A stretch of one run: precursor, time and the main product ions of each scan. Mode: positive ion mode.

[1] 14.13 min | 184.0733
184.0740 | 100; 86.0973 | 28; 125.0004 | 14; 60.0819 | 7; 87.1004 | 1; 71.0738 | 1; 98.9849 | 1

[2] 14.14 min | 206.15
146.9822 | 100; 206.1525 | 57; 86.0973 | 16; 149.0238 | 9; 116.0533 | 4; 84.0816 | 2; 150.0272 | 2

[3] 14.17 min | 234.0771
144.9935 | 100; 234.0776 | 91; 112.0740 | 30; 104.9930 | 3; 216.0870 | 3

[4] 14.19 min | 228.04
168.9644 | 100; 228.0380 | 17; 114.9621 | 5; 86.0977 | 3; 129.0549 | 3; 124.9380 | 3; 148.8073 | 3; 225.1961 | 2; 83.0865 | 2

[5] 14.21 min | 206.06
146.9823 | 100; 86.0973 | 14; 149.0238 | 13; 116.0534 | 5

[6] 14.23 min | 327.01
98.9850 | 100; 174.9925 | 36; 251.0007 | 17; 309.1096 | 3; 262.7313 | 3

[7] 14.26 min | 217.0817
189.0877 | 100; 102.0557 | 49; 198.9748 | 29; 143.0820 | 22; 217.0829 | 21; 173.0813 | 18; 155.0704 | 16; 171.0770 | 12; 124.9379 | 9; 111.0451 | 7; 199.0713 | 7; 145.0981 | 4; 58.0662 | 4; 89.0608 | 3; 190.0909 | 3; 129.0547 | 3; 70.0661 | 3; 158.0819 | 3

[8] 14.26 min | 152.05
152.0478 | 100; 59.0741 | 24; 58.0662 | 11; 134.0607 | 2; 109.1018 | 1; 140.9532 | 1

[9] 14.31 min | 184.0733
184.0739 | 100; 86.0973 | 27; 125.0004 | 14; 60.0819 | 7; 87.1006 | 1; 98.9852 | 1; 104.1076 | 1; 71.0740 | 1

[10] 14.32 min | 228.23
228.2329 | 100; 168.9642 | 80; 114.9623 | 3; 182.1296 | 2; 83.0866 | 2; 86.0974 | 2; 187.7809 | 2

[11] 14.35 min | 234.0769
144.9935 | 100; 234.0776 | 85; 112.0740 | 28; 163.0045 | 2

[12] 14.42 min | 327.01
98.9850 | 100; 174.9927 | 51; 251.0006 | 14; 179.1430 | 3; 306.9824 | 3; 76.9500 | 2; 68.8982 | 2

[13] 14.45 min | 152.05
152.0478 | 100; 59.0741 | 17; 58.0662 | 16; 89.0604 | 2; 134.0605 | 2; 100.0273 | 1; 105.8684 | 1; 127.9009 | 1; 57.9023 | 1

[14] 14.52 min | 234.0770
144.9935 | 100; 234.0775 | 76; 112.0741 | 26

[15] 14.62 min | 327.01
98.9850 | 100; 174.9928 | 51; 251.0014 | 10; 286.0867 | 3

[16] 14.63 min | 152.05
152.0478 | 100; 59.0741 | 18; 58.0663 | 15; 89.0609 | 2; 134.0613 | 2; 124.8449 | 1; 96.9851 | 1

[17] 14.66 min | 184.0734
184.0740 | 100; 86.0973 | 28; 125.0004 | 13; 60.0819 | 7; 87.1005 | 1; 98.9851 | 1; 71.0741 | 1

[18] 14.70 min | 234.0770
144.9935 | 100; 234.0777 | 88; 112.0740 | 33

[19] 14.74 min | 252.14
98.9849 | 100; 104.1078 | 66; 174.9923 | 7; 132.1032 | 5; 143.1349 | 5

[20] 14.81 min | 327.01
98.9850 | 100; 174.9928 | 48; 251.0013 | 18; 118.0838 | 3; 223.0659 | 2; 228.0366 | 2; 106.1370 | 2

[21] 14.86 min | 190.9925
149.0238 | 100; 190.9933 | 72; 62.9828 | 14; 150.0268 | 8; 163.1193 | 6

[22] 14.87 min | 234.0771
144.9935 | 100; 234.0778 | 74; 112.0741 | 26

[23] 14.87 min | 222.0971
222.0979 | 100; 176.0926 | 52; 162.9563 | 7; 186.0764 | 7; 86.0973 | 6; 116.9872 | 5; 158.0128 | 4; 103.0396 | 4; 158.0819 | 4; 98.9761 | 4

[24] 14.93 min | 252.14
98.9850 | 100; 104.1078 | 60; 59.0501 | 5; 132.1034 | 4; 222.0221 | 4; 69.0346 | 4; 59.0875 | 4

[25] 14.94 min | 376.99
376.9949 | 100; 330.9887 | 58; 286.9989 | 55; 316.9757 | 3; 133.8973 | 2; 135.0797 | 2; 331.9913 | 1; 313.1556 | 1; 285.1922 | 1; 271.2666 | 1

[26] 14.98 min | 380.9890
380.9902 | 100; 334.9852 | 68; 290.9948 | 65; 289.9975 | 5; 333.9872 | 5; 92.0670 | 3; 118.0202 | 3; 100.1081 | 2; 120.0275 | 2

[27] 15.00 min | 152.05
152.0477 | 100; 59.0741 | 19; 58.0662 | 12; 112.1359 | 1; 97.0087 | 1; 76.9963 | 1

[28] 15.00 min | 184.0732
184.0740 | 100; 86.0973 | 25; 125.0004 | 14; 60.0819 | 7

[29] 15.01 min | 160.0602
132.0661 | 100; 114.0557 | 33; 86.0610 | 30; 160.0612 | 26; 88.0403 | 24; 74.0611 | 13; 60.0455 | 8; 102.0559 | 8; 56.0505 | 5; 133.0694 | 5; 104.0716 | 2

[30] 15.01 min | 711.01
355.0130 | 100; 357.0092 | 84; 711.0156 | 24; 358.0110 | 10; 356.0164 | 9; 309.0067 | 4; 376.9918 | 3; 311.0055 | 3; 247.0908 | 2; 311.7780 | 2; 234.9015 | 2; 224.8118 | 2

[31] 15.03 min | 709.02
709.0170 | 100; 355.0122 | 82; 356.0159 | 4; 294.9927 | 3; 309.0078 | 2

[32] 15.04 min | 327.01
98.9850 | 100; 174.9928 | 49; 251.0009 | 15; 267.9250 | 3; 84.0621 | 2

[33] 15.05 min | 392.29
149.0239 | 100; 167.0343 | 26; 71.0865 | 25; 150.0273 | 17; 357.0078 | 13; 57.0710 | 11; 355.0118 | 9; 356.0149 | 3; 168.0385 | 3; 72.0897 | 2

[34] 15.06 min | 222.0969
222.0979 | 100; 176.0924 | 57; 158.0817 | 11; 186.0767 | 10; 103.0398 | 6; 74.0609 | 4; 120.0659 | 4; 146.0813 | 3; 140.0712 | 3; 132.0656 | 3; 149.0240 | 1

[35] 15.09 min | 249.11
116.0714 | 100; 249.1085 | 35; 160.0609 | 16; 161.0966 | 5; 200.9871 | 3; 150.1558 | 3

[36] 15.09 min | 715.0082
357.0097 | 100; 359.0079 | 87; 715.0067 | 30; 358.0115 | 21; 360.0133 | 7; 355.0093 | 7; 313.0014 | 5; 170.8047 | 5; 356.0100 | 5; 224.1377 | 4; 101.1042 | 4; 61.0149 | 4; 52.9526 | 4

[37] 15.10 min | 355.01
355.0126 | 100; 294.9913 | 13; 309.0071 | 12; 247.0933 | 11; 143.0820 | 5; 265.0172 | 3; 160.0609 | 3; 251.0018 | 3; 201.0874 | 2; 311.0225 | 1; 337.0012 | 1; 293.0124 | 1; 229.0829 | 1; 310.0099 | 1; 204.9956 | 1

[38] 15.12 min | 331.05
98.9851 | 100; 176.9899 | 32; 174.9936 | 11; 323.1357 | 9; 107.9757 | 8; 63.0363 | 7; 201.8580 | 7; 55.0274 | 6

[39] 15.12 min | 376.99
376.9948 | 100; 330.9889 | 64; 286.9989 | 56; 84.9122 | 5; 349.0001 | 3; 316.9732 | 2; 179.0792 | 2; 288.0021 | 2

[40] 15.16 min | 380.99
380.9909 | 100; 334.9848 | 65; 290.9950 | 40; 333.9878 | 12; 289.9977 | 3; 175.9480 | 3; 193.1193 | 2; 280.2808 | 2; 220.8898 | 2; 163.8201 | 2

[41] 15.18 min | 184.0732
184.0741 | 100; 86.0974 | 27; 125.0005 | 14; 60.0819 | 6; 87.1007 | 1; 104.1079 | 1; 71.0739 | 1; 98.9852 | 1

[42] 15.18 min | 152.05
152.0477 | 100; 59.0740 | 23; 58.0663 | 15; 134.0606 | 1; 60.0773 | 1

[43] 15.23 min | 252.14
98.9850 | 100; 104.1077 | 73; 162.9645 | 66; 132.1022 | 8; 174.9932 | 8; 151.9446 | 5; 69.0348 | 5; 193.0241 | 5

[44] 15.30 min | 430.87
136.9407 | 100; 234.9179 | 88; 332.8953 | 17

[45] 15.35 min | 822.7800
234.9180 | 100; 332.8952 | 69; 136.9407 | 54; 528.8502 | 28; 430.8720 | 10; 626.8282 | 10; 333.8973 | 3

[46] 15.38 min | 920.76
234.9179 | 100; 332.8951 | 79; 136.9407 | 50; 626.8272 | 34; 528.8498 | 27; 430.8730 | 15

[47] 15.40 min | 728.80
136.9406 | 100; 236.9162 | 94; 234.9179 | 71; 138.9386 | 63; 334.8933 | 58; 532.8458 | 21; 332.8939 | 21; 238.9135 | 16; 336.8927 | 14; 335.8983 | 7; 530.8437 | 6; 434.8637 | 6; 235.9225 | 5; 245.2631 | 4; 333.8995 | 4; 362.2387 | 4

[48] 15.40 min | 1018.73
234.9178 | 100; 332.8951 | 91; 626.8272 | 46; 136.9407 | 41; 528.8506 | 35; 430.8729 | 20; 724.8055 | 6; 822.7739 | 3; 627.8259 | 3

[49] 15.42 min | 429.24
234.9179 | 100; 136.9407 | 88; 332.8948 | 18; 429.2419 | 11

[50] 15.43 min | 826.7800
236.9162 | 100; 234.9180 | 94; 334.8933 | 74; 136.9406 | 70; 332.8953 | 45; 138.9387 | 41; 530.8494 | 34; 532.8486 | 21; 336.8908 | 19; 235.9209 | 14; 432.8703 | 13; 238.9148 | 12; 630.8210 | 5; 528.8457 | 5; 628.8215 | 4; 333.8986 | 4; 531.8499 | 4; 335.8972 | 4; 237.9189 | 4; 430.8729 | 3; 260.1425 | 3; 434.8639 | 3

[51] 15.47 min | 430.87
136.9407 | 100; 234.9179 | 72; 332.8954 | 13

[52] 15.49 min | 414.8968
136.9407 | 100; 218.9437 | 40; 234.9180 | 27; 316.9204 | 23; 278.7583 | 3; 241.0713 | 2; 77.0326 | 2

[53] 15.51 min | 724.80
234.9179 | 100; 136.9407 | 70; 332.8952 | 58; 528.8505 | 22; 430.8729 | 9; 626.8234 | 3

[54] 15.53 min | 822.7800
234.9179 | 100; 332.8951 | 69; 136.9407 | 60; 528.8504 | 36; 430.8726 | 11; 626.8269 | 10; 333.8976 | 2

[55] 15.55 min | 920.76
234.9178 | 100; 332.8950 | 84; 136.9406 | 50; 626.8260 | 36; 528.8499 | 31; 430.8727 | 14; 235.9211 | 2

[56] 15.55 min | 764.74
176.8759 | 100; 372.8304 | 25; 470.8105 | 12; 568.7862 | 8

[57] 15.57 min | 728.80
236.9162 | 100; 136.9407 | 98; 234.9179 | 74; 138.9386 | 64; 334.8939 | 56; 332.8967 | 30; 336.8901 | 22; 532.8431 | 16; 530.8456 | 15; 238.9149 | 13; 235.9213 | 6; 432.8722 | 5; 237.9187 | 4; 166.1569 | 3; 166.8810 | 3

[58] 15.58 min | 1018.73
234.9179 | 100; 332.8951 | 97; 626.8271 | 48; 528.8502 | 39; 136.9407 | 36; 430.8727 | 19; 724.8027 | 7; 822.7727 | 4; 627.8253 | 3

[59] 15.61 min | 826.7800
234.9179 | 100; 236.9159 | 99; 136.9407 | 73; 334.8931 | 72; 332.8948 | 46; 138.9384 | 41; 530.8489 | 28; 532.8452 | 25; 336.8915 | 21; 238.9149 | 13; 432.8702 | 12; 235.9215 | 10; 333.8990 | 6; 630.8201 | 6; 237.9196 | 5; 335.8958 | 4; 528.8475 | 4; 531.8521 | 3; 137.9444 | 3; 212.8720 | 3; 529.8589 | 3; 434.8689 | 3

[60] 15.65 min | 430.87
136.9407 | 100; 234.9180 | 74; 332.8953 | 14

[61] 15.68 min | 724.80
234.9179 | 100; 136.9407 | 68; 332.8952 | 60; 528.8508 | 21; 430.8731 | 10; 626.8276 | 3

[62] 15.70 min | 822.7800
234.9178 | 100; 332.8950 | 65; 136.9406 | 57; 528.8501 | 34; 430.8722 | 12; 626.8253 | 9; 333.8983 | 2

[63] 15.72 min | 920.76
234.9177 | 100; 332.8948 | 83; 136.9406 | 52; 626.8273 | 35; 528.8488 | 31; 430.8727 | 16

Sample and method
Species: Microbacterium_sp
MS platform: Q Exactive
Preparation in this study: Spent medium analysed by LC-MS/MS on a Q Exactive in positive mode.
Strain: URHA0036
Material: spent medium
Treatment: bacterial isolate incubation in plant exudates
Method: Q Exactive, positive mode, LC-MS/MS
Title: Avena isolates exudates uptake
